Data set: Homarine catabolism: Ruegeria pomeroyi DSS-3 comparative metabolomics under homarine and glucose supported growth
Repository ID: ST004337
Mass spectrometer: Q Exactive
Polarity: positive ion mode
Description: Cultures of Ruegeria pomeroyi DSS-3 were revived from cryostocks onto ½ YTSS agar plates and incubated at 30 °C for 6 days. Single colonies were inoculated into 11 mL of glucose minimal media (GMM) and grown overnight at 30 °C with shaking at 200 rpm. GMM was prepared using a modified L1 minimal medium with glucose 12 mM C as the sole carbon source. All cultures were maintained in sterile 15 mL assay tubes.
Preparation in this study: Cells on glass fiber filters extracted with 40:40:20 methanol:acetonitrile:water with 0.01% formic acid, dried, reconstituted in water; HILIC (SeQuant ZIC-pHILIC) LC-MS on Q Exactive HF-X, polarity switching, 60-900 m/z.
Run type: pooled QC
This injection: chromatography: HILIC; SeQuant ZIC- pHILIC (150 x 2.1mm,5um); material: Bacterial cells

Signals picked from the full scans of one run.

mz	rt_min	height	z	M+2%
151.0866	8.72	1.6e4	-	-
117.1025	8.72	1.6e4	-	-
228.1432	8.72	1.5e4	-	-
118.0628	8.72	1.5e4	-	-
720.9794	8.72	1.4e4	-	-
340.3480	8.72	1.4e4	-	-
60.0582	8.74	1.2e5	-	-
174.0387	8.74	3.4e4	-	-
155.0870	8.74	2.5e4	-	-
215.0878	8.74	1.5e4	-	-
125.0963	8.74	1.4e4	-	-
157.0548	8.74	1.4e4	-	-
284.2946	8.74	1.4e4	-	-
309.1008	8.75	4.1e4	-	-
65.0267	8.75	2.0e4	-	-
159.1128	8.75	1.4e4	-	-
167.1067	8.75	1.4e4	-	-
113.0326	8.77	4.9e4	-	-
106.0529	8.77	3.9e4	-	-
122.5473	8.77	2.7e4	-	-
188.1281	8.77	2.2e4	-	-
154.0509	8.78	1.3e5	-	-
156.0380	8.78	5.8e4	-	-
100.0397	8.78	4.7e4	-	-
140.0107	8.78	2.1e4	-	-
280.1831	8.78	2.0e4	-	-
213.1074	8.78	1.9e4	-	-
182.1176	8.78	1.7e4	-	-
137.0438	8.78	1.5e4	-	-
189.1386	8.78	1.4e4	-	-
138.0276	8.80	1.3e5	-	-
339.3451	8.80	1.1e5	-	-
250.9878	8.80	5.8e4	-	-
244.1179	8.80	5.4e4	-	-
283.1263	8.80	5.1e4	-	-
196.0805	8.80	3.9e4	-	-
234.1852	8.80	3.1e4	-	-
157.0972	8.80	2.6e4	-	-
224.0997	8.80	1.6e4	-	-
360.1804	8.80	1.3e4	-	-
160.0968	8.82	2.6e4	-	-
355.3681	8.82	2.3e4	-	-
554.5368	8.82	2.1e4	-	-
153.0600	8.82	1.8e4	-	-
172.1332	8.82	1.5e4	-	-
125.1303	8.83	5.5e4	-	-
226.1073	8.83	3.5e4	-	-
154.0862	8.83	2.7e4	-	-
157.0582	8.83	2.5e4	-	-
167.1630	8.83	1.5e4	-	-
79.1254	8.85	2.2e4	-	-
114.0552	8.85	1.9e4	-	-
316.2844	8.85	1.9e4	-	-
101.0350	8.85	1.8e4	-	-
126.1027	8.85	1.7e4	-	-
318.9387	8.85	1.5e4	-	-
144.0807	8.85	1.5e4	-	-
396.9159	8.85	1.4e4	-	-
98.9846	8.86	3.6e4	-	-
111.0807	8.86	2.1e4	-	-
162.0761	8.86	2.1e4	-	-
332.1854	8.86	1.7e4	-	-
153.0771	8.86	1.5e4	-	-
169.1224	8.86	1.3e4	-	-
195.0879	8.88	3.3e4	-	-
213.0938	8.88	3.0e4	-	-
113.0348	8.88	2.1e4	-	-
178.0580	8.88	1.4e4	-	-
148.0969	8.89	3.5e4	-	-
85.0402	8.89	1.4e4	-	-
129.1024	8.91	2.6e4	-	-
493.3268	8.91	1.4e4	-	-
475.2971	8.92	1.7e4	-	-
330.2639	8.92	1.4e4	-	-
167.1067	8.94	1.7e4	-	-
217.0885	8.94	1.5e4	-	-
233.1120	8.94	1.5e4	-	-
121.0762	8.97	1.5e4	-	-
311.2328	8.97	1.4e4	-	-
218.2115	8.99	1.5e4	-	-
97.0653	8.99	1.4e4	-	-
142.0802	9.00	2.4e4	-	-
166.0725	9.00	2.0e4	-	-
206.1024	9.02	1.6e4	-	-
168.1231	9.02	1.5e4	-	-
420.3317	9.04	1.8e4	-	-
197.1283	9.04	1.4e4	-	-
169.0933	9.05	2.6e4	-	-
210.0583	9.05	1.8e4	-	-
107.0706	9.07	2.3e4	-	-
172.1525	9.07	1.7e4	-	-
196.0068	9.07	1.4e4	-	-
60.0674	9.08	2.4e4	-	-
870.0786	9.08	1.6e4	-	-
138.0913	9.10	8.1e4	-	-
211.9843	9.10	1.4e4	-	-
555.5363	9.11	1.5e4	-	-
224.0996	9.11	1.5e4	-	-
115.0756	9.11	1.4e4	-	-
89.0603	9.11	1.4e4	-	-
